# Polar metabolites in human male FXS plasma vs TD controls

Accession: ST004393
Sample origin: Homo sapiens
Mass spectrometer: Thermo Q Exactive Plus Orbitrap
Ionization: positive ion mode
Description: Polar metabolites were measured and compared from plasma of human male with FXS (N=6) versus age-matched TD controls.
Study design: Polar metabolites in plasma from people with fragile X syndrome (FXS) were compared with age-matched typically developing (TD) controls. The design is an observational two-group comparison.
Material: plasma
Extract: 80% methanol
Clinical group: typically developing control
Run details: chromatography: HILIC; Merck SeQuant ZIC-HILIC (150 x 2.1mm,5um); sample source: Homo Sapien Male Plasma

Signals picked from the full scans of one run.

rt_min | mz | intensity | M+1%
3.55 | 266.138 | 7.5e4 | -
3.55 | 117.066 | 6.0e4 | -
3.55 | 184.097 | 5.6e4 | -
3.55 | 135.092 | 4.2e4 | -
3.57 | 128.082 | 3.6e5 | -
3.57 | 174.149 | 1.6e5 | -
3.57 | 155.154 | 1.1e5 | -
3.57 | 161.096 | 8.5e4 | -
3.57 | 126.077 | 7.8e4 | -
3.57 | 84.056 | 6.3e4 | -
3.57 | 152.057 | 6.1e4 | -
3.57 | 251.054 | 5.6e4 | -
3.57 | 222.148 | 5.4e4 | -
3.57 | 138.091 | 5.1e4 | -
3.60 | 106.086 | 3.0e5 | -
3.60 | 118.091 | 1.1e5 | -
3.60 | 212.139 | 6.9e4 | -
3.60 | 170.092 | 6.4e4 | -
3.60 | 87.044 | 4.3e4 | -
3.65 | 93.045 | 2.4e5 | -
3.65 | 261.121 | 9.0e4 | -
3.65 | 335.130 | 6.1e4 | -
3.65 | 96.064 | 6.1e4 | -
3.65 | 353.145 | 4.4e4 | -
3.65 | 241.118 | 4.4e4 | -
3.67 | 134.081 | 2.9e5 | -
3.67 | 122.043 | 2.3e5 | -
3.67 | 209.096 | 5.9e4 | -
3.67 | 172.133 | 5.7e4 | -
3.67 | 212.105 | 5.6e4 | -
3.67 | 184.144 | 4.7e4 | -
3.69 | 188.128 | 8.1e4 | -
3.69 | 261.087 | 6.6e4 | -
3.69 | 238.118 | 5.6e4 | -
3.69 | 108.045 | 5.2e4 | -
3.69 | 290.269 | 4.8e4 | -
3.72 | 130.050 | 2.2e5 | -
3.72 | 244.154 | 1.7e5 | -
3.72 | 220.133 | 1.2e5 | -
3.72 | 550.628 | 1.1e5 | -
3.72 | 257.959 | 1.0e5 | -
3.72 | 270.315 | 9.0e4 | -
3.72 | 195.076 | 8.4e4 | -
3.72 | 271.074 | 7.4e4 | -
3.72 | 158.027 | 7.3e4 | -
3.72 | 85.040 | 5.7e4 | -
3.72 | 199.082 | 5.0e4 | -
3.72 | 159.149 | 4.0e4 | -
3.74 | 148.116 | 9.8e4 | -
3.74 | 308.085 | 4.7e4 | -
3.74 | 207.113 | 4.0e4 | -
3.77 | 113.071 | 3.3e5 | -
3.77 | 112.039 | 8.2e4 | -
3.77 | 263.081 | 7.5e4 | -
3.77 | 82.066 | 6.2e4 | -
3.77 | 428.275 | 4.9e4 | -
3.77 | 154.050 | 4.7e4 | -
3.77 | 123.078 | 4.3e4 | -
3.79 | 102.128 | 4.8e5 | -
3.79 | 126.103 | 4.4e5 | -
3.79 | 220.064 | 1.8e5 | -
3.79 | 217.118 | 1.5e5 | -
3.79 | 114.128 | 1.4e5 | -
3.79 | 134.060 | 1.1e5 | -
3.79 | 171.138 | 8.3e4 | -
3.79 | 242.045 | 6.9e4 | -
3.79 | 257.980 | 6.4e4 | -
3.79 | 663.453 | 4.4e4 | -
3.79 | 232.083 | 4.2e4 | -
3.81 | 154.061 | 1.7e5 | -
3.81 | 154.072 | 6.7e4 | -
3.81 | 416.373 | 4.9e4 | -
3.84 | 137.082 | 1.4e5 | -
3.84 | 170.064 | 1.4e5 | -
3.84 | 182.048 | 1.1e5 | -
3.84 | 183.076 | 7.0e4 | -
3.84 | 277.095 | 6.6e4 | -
3.84 | 215.157 | 4.4e4 | -
3.86 | 109.076 | 2.3e5 | -
3.86 | 144.113 | 1.3e5 | -
3.86 | 141.138 | 1.0e5 | -
3.86 | 197.092 | 9.3e4 | -
3.86 | 204.123 | 9.2e4 | -
3.86 | 241.093 | 8.5e4 | -
3.86 | 161.071 | 5.4e4 | -
3.88 | 230.247 | 2.0e5 | -
3.88 | 118.090 | 1.0e5 | -
3.88 | 182.081 | 7.3e4 | -
3.88 | 112.112 | 7.2e4 | -
3.88 | 146.137 | 5.3e4 | -
3.88 | 147.092 | 4.5e4 | -
3.91 | 91.055 | 4.8e5 | -
3.91 | 319.165 | 1.1e5 | -
3.91 | 108.081 | 9.0e4 | -
3.91 | 87.056 | 7.7e4 | -
3.91 | 137.107 | 6.1e4 | -
3.91 | 174.112 | 5.4e4 | -
3.91 | 150.055 | 5.4e4 | -
3.91 | 100.051 | 5.3e4 | -
3.91 | 268.096 | 4.4e4 | -
3.91 | 228.123 | 4.0e4 | -
3.93 | 151.061 | 3.3e5 | -
3.93 | 248.141 | 2.4e5 | -
3.93 | 173.128 | 1.1e5 | -
3.93 | 170.060 | 1.1e5 | -
3.93 | 210.123 | 8.7e4 | -
3.93 | 206.102 | 8.5e4 | -
3.93 | 355.368 | 6.1e4 | -
3.96 | 240.102 | 2.6e5 | -
3.96 | 185.092 | 2.1e5 | -
3.96 | 178.133 | 1.5e5 | -
3.96 | 118.123 | 1.1e5 | -
3.96 | 203.102 | 5.1e4 | -
3.96 | 144.927 | 4.6e4 | -
3.96 | 241.118 | 4.2e4 | -
3.98 | 118.065 | 3.3e5 | 14
3.98 | 103.087 | 6.6e4 | -
3.98 | 179.119 | 6.2e4 | -
3.98 | 206.154 | 6.1e4 | -
3.98 | 181.108 | 6.0e4 | -
3.98 | 156.102 | 5.9e4 | -
3.98 | 170.092 | 5.9e4 | -
3.98 | 259.190 | 5.4e4 | -
3.98 | 101.060 | 4.5e4 | -
4.00 | 144.081 | 2.7e5 | -
4.00 | 169.061 | 1.1e5 | -
4.00 | 269.126 | 9.7e4 | -
4.00 | 205.118 | 8.2e4 | -
4.00 | 312.130 | 7.6e4 | -
4.00 | 184.060 | 6.2e4 | -
4.00 | 143.072 | 5.7e4 | -
4.03 | 180.088 | 1.2e5 | -
4.03 | 167.101 | 7.3e4 | -
4.03 | 143.039 | 6.8e4 | -
4.03 | 214.107 | 5.6e4 | -
4.03 | 132.056 | 5.4e4 | -
4.03 | 177.066 | 5.2e4 | -
4.03 | 204.138 | 5.2e4 | -
4.03 | 150.091 | 5.1e4 | -
4.03 | 161.128 | 4.9e4 | -
4.05 | 263.138 | 1.4e5 | -
4.05 | 117.066 | 5.8e4 | -
4.05 | 233.128 | 5.3e4 | -
4.05 | 224.139 | 5.1e4 | -
4.05 | 196.080 | 4.8e4 | -
4.08 | 126.103 | 4.6e5 | -
4.08 | 162.058 | 1.1e5 | -
4.08 | 251.054 | 6.0e4 | -
4.08 | 663.452 | 3.7e4 | -
4.10 | 212.103 | 1.1e5 | -
4.10 | 145.032 | 6.2e4 | -
4.10 | 193.108 | 5.3e4 | -
4.12 | 98.072 | 4.8e5 | -
4.12 | 131.162 | 1.2e5 | -
4.12 | 353.145 | 6.1e4 | -
4.12 | 100.040 | 5.7e4 | -
4.15 | 128.071 | 4.5e5 | -
4.15 | 165.113 | 2.2e5 | -
4.15 | 250.987 | 9.8e4 | -
4.15 | 75.056 | 6.7e4 | -
4.15 | 104.111 | 6.1e4 | -
4.15 | 286.139 | 5.9e4 | -
4.15 | 122.060 | 5.1e4 | -
4.15 | 241.118 | 4.9e4 | -
4.15 | 182.117 | 4.2e4 | -
4.17 | 170.081 | 1.5e5 | -
4.17 | 193.133 | 1.4e5 | -
4.17 | 223.165 | 7.1e4 | -
4.17 | 142.123 | 4.8e4 | -
4.20 | 186.112 | 3.7e5 | -
4.20 | 257.113 | 2.2e5 | -
4.20 | 197.128 | 1.1e5 | -
4.20 | 129.139 | 6.5e4 | -
4.20 | 234.185 | 5.2e4 | -
4.20 | 154.072 | 4.5e4 | -
4.22 | 276.180 | 1.4e5 | -
4.22 | 118.082 | 1.2e5 | -
4.22 | 149.082 | 8.8e4 | -
4.22 | 122.096 | 6.6e4 | -
4.22 | 122.077 | 6.6e4 | -
4.22 | 207.076 | 6.3e4 | -
4.22 | 175.086 | 6.0e4 | -
4.22 | 236.073 | 5.6e4 | -
4.22 | 167.056 | 5.3e4 | -
4.22 | 256.118 | 5.0e4 | -
4.22 | 227.139 | 4.9e4 | -
4.24 | 191.048 | 2.0e5 | -
4.24 | 114.103 | 1.5e5 | -
4.24 | 244.097 | 1.1e5 | -
4.24 | 212.103 | 9.8e4 | -
4.24 | 252.048 | 7.7e4 | -
4.24 | 257.959 | 5.9e4 | -
4.24 | 79.022 | 5.7e4 | -
4.24 | 220.040 | 5.5e4 | -
4.27 | 134.027 | 4.5e5 | -
4.29 | 88.022 | 3.2e5 | -
4.29 | 158.129 | 2.1e5 | -
4.29 | 172.097 | 1.1e5 | -
4.29 | 405.199 | 9.5e4 | -
4.29 | 162.076 | 8.1e4 | -
4.29 | 209.128 | 6.2e4 | -
4.29 | 122.085 | 5.4e4 | -
4.29 | 207.028 | 5.1e4 | -
4.29 | 138.091 | 4.2e4 | -
4.32 | 112.051 | 3.2e5 | -
4.32 | 278.903 | 5.1e4 | -
4.32 | 144.138 | 5.0e4 | -
4.32 | 303.123 | 4.3e4 | -
4.34 | 89.071 | 9.2e4 | -
4.34 | 200.237 | 8.0e4 | -
4.34 | 186.076 | 7.3e4 | -
4.34 | 142.134 | 4.6e4 | -
4.36 | 204.087 | 1.0e5 | -
4.36 | 255.155 | 8.0e4 | -
4.36 | 177.095 | 6.7e4 | -
4.36 | 175.098 | 6.3e4 | -
4.36 | 132.149 | 4.8e4 | -
4.39 | 200.092 | 3.6e5 | 12
4.39 | 99.056 | 1.6e5 | -
4.39 | 277.199 | 1.5e5 | -
4.39 | 118.091 | 1.2e5 | -
4.39 | 284.196 | 1.1e5 | -
4.39 | 213.159 | 9.8e4 | -
4.39 | 177.113 | 8.7e4 | -
4.39 | 168.076 | 8.6e4 | -
4.39 | 180.113 | 8.4e4 | -
4.39 | 227.102 | 7.2e4 | -
4.39 | 206.154 | 5.9e4 | -
4.39 | 248.113 | 4.5e4 | -
4.39 | 150.091 | 4.4e4 | -
4.39 | 224.139 | 4.3e4 | -
4.41 | 150.077 | 3.4e5 | -
4.41 | 139.086 | 2.5e5 | -
4.41 | 187.108 | 2.4e5 | -
4.41 | 189.123 | 2.2e5 | -
4.41 | 201.123 | 2.1e5 | -
4.41 | 164.092 | 1.9e5 | -
4.41 | 217.118 | 1.5e5 | -
4.41 | 223.107 | 1.2e5 | -
4.41 | 209.091 | 1.1e5 | -
4.41 | 154.072 | 9.9e4 | -
4.41 | 130.065 | 9.6e4 | -
4.41 | 215.102 | 8.5e4 | -
4.41 | 172.133 | 6.3e4 | -
4.41 | 232.083 | 6.3e4 | -
4.41 | 204.123 | 6.2e4 | -
4.41 | 206.128 | 6.1e4 | -
4.41 | 164.118 | 6.0e4 | -
4.41 | 249.144 | 5.8e4 | -
4.41 | 125.038 | 5.8e4 | -
4.41 | 146.137 | 5.3e4 | -
4.41 | 133.079 | 5.2e4 | -
4.41 | 96.064 | 5.0e4 | -
4.41 | 141.051 | 4.0e4 | -
4.44 | 220.118 | 4.6e5 | -
4.44 | 126.103 | 4.4e5 | -
4.44 | 271.092 | 1.0e5 | -
4.44 | 202.108 | 9.0e4 | -
4.44 | 168.102 | 5.4e4 | -
4.44 | 171.138 | 4.8e4 | -
4.44 | 226.107 | 4.5e4 | -
4.44 | 184.097 | 4.4e4 | -
4.46 | 143.154 | 3.5e5 | -
4.46 | 176.070 | 1.8e5 | -
4.46 | 182.084 | 9.0e4 | -
4.46 | 428.275 | 8.1e4 | -
4.46 | 179.081 | 7.7e4 | -
4.46 | 445.164 | 5.6e4 | -
4.46 | 181.133 | 4.4e4 | -
4.48 | 132.065 | 1.2e5 | -
4.48 | 339.373 | 9.7e4 | -
4.48 | 156.077 | 9.2e4 | -
4.48 | 161.128 | 7.1e4 | -
4.48 | 119.118 | 5.8e4 | -
4.48 | 128.090 | 5.5e4 | -
4.51 | 128.126 | 1.7e5 | -
4.51 | 122.071 | 1.6e5 | -
4.51 | 151.097 | 1.2e5 | -
4.51 | 122.063 | 9.2e4 | -
4.51 | 416.373 | 7.7e4 | -
4.51 | 176.082 | 7.6e4 | -
4.51 | 103.087 | 7.4e4 | -
4.51 | 122.060 | 5.1e4 | -
4.53 | 205.082 | 2.5e5 | -
4.53 | 210.133 | 1.8e5 | -
4.53 | 125.082 | 1.7e5 | -
4.53 | 128.953 | 1.6e5 | -
4.53 | 193.097 | 1.4e5 | -
4.53 | 142.050 | 1.1e5 | -
4.53 | 210.112 | 1.1e5 | -
4.53 | 112.076 | 9.3e4 | -
4.53 | 172.112 | 5.6e4 | -
4.53 | 203.102 | 5.5e4 | -
4.53 | 158.040 | 5.4e4 | -
4.56 | 144.065 | 1.7e5 | -
4.56 | 260.149 | 1.3e5 | -
4.56 | 163.111 | 8.8e4 | -
4.58 | 188.055 | 3.0e5 | -
4.60 | 137.071 | 2.5e5 | -
4.60 | 123.092 | 2.0e5 | -
4.60 | 179.118 | 2.0e5 | -
4.60 | 154.020 | 2.0e5 | -
4.60 | 159.076 | 1.4e5 | -
4.60 | 99.043 | 1.2e5 | -
4.60 | 134.117 | 8.5e4 | -
4.63 | 171.076 | 2.8e5 | -
4.63 | 149.071 | 2.3e5 | -
4.63 | 90.055 | 1.4e5 | -
4.63 | 113.477 | 1.1e5 | -
4.63 | 131.081 | 9.7e4 | -
4.65 | 86.072 | 4.4e5 | -
4.65 | 146.117 | 2.6e5 | -
4.65 | 289.046 | 2.5e5 | -
4.65 | 153.102 | 1.9e5 | -
4.65 | 126.074 | 1.8e5 | -
4.65 | 158.030 | 1.7e5 | -
4.65 | 154.053 | 1.5e5 | -
4.65 | 181.141 | 1.1e5 | -
4.65 | 208.108 | 1.1e5 | -
4.65 | 291.044 | 9.4e4 | -
4.67 | 228.122 | 4.7e5 | -
4.67 | 325.153 | 3.8e5 | -
4.67 | 258.169 | 2.9e5 | -
4.67 | 155.092 | 1.5e5 | -
4.67 | 168.113 | 1.3e5 | -
4.67 | 179.130 | 1.0e5 | -
4.67 | 178.072 | 9.5e4 | -
4.70 | 227.136 | 1.6e5 | -
4.70 | 163.098 | 1.4e5 | -
4.70 | 127.098 | 1.2e5 | -
4.70 | 176.118 | 1.1e5 | -
4.72 | 114.028 | 4.1e5 | -
4.72 | 192.069 | 1.9e5 | -
4.72 | 298.114 | 1.0e5 | -
4.72 | 179.081 | 9.1e4 | -
4.75 | 114.106 | 4.6e5 | -
4.75 | 114.052 | 2.8e5 | -
4.75 | 116.073 | 2.8e5 | -
4.75 | 167.081 | 2.8e5 | -
4.75 | 211.107 | 1.3e5 | -
4.75 | 174.058 | 1.3e5 | -
4.75 | 120.090 | 1.1e5 | -
4.75 | 114.660 | 1.0e5 | -
4.75 | 187.144 | 9.3e4 | -
4.75 | 255.243 | 7.0e4 | -
4.77 | 181.053 | 3.6e5 | -
4.77 | 192.102 | 1.7e5 | -
4.77 | 170.092 | 1.6e5 | -
4.77 | 222.116 | 1.4e5 | -
4.77 | 167.093 | 1.3e5 | -
4.77 | 207.113 | 1.2e5 | -
4.77 | 189.113 | 1.1e5 | -
4.77 | 760.581 | 9.6e4 | -
4.77 | 182.081 | 8.5e4 | -
4.77 | 759.571 | 6.9e4 | -
4.79 | 210.050 | 4.8e5 | 13
4.79 | 345.086 | 3.2e5 | 29
4.79 | 114.045 | 1.5e5 | -
4.82 | 91.055 | 3.2e5 | -
4.82 | 190.086 | 2.4e5 | -
4.82 | 132.066 | 1.8e5 | -
4.82 | 163.042 | 1.6e5 | -
4.82 | 328.139 | 1.3e5 | -
4.82 | 163.111 | 7.8e4 | -
4.82 | 365.206 | 7.5e4 | -
4.84 | 144.081 | 3.6e5 | -
4.84 | 149.060 | 3.4e5 | -
4.84 | 175.144 | 1.8e5 | -
4.84 | 365.105 | 1.7e5 | -
4.84 | 121.077 | 1.2e5 | -
4.84 | 244.063 | 1.2e5 | -
4.84 | 127.050 | 1.1e5 | -
4.84 | 159.149 | 9.7e4 | -
4.84 | 496.339 | 9.0e4 | -
4.84 | 278.247 | 8.9e4 | -
4.84 | 213.159 | 8.8e4 | -
4.84 | 159.124 | 8.6e4 | -
4.84 | 196.108 | 7.6e4 | -
4.84 | 161.071 | 6.3e4 | -
4.84 | 216.123 | 4.5e4 | -
4.86 | 131.049 | 2.7e5 | -
4.86 | 107.049 | 2.3e5 | -
4.86 | 196.073 | 2.3e5 | -
4.86 | 245.149 | 9.3e4 | -
4.89 | 148.116 | 1.0e5 | -
4.89 | 261.217 | 9.7e4 | -
4.89 | 200.237 | 8.6e4 | -
4.89 | 117.066 | 7.0e4 | -
4.89 | 230.117 | 6.3e4 | -
4.89 | 132.056 | 5.2e4 | -
4.89 | 326.279 | 4.9e4 | -
4.91 | 172.116 | 3.4e5 | -
4.91 | 105.070 | 9.1e4 | -
4.91 | 383.217 | 8.4e4 | -
4.91 | 381.079 | 7.5e4 | -
4.91 | 206.128 | 6.5e4 | -
4.91 | 206.103 | 5.9e4 | -
4.91 | 521.512 | 4.6e4 | -
4.94 | 198.123 | 1.1e5 | -
4.94 | 170.064 | 1.0e5 | -
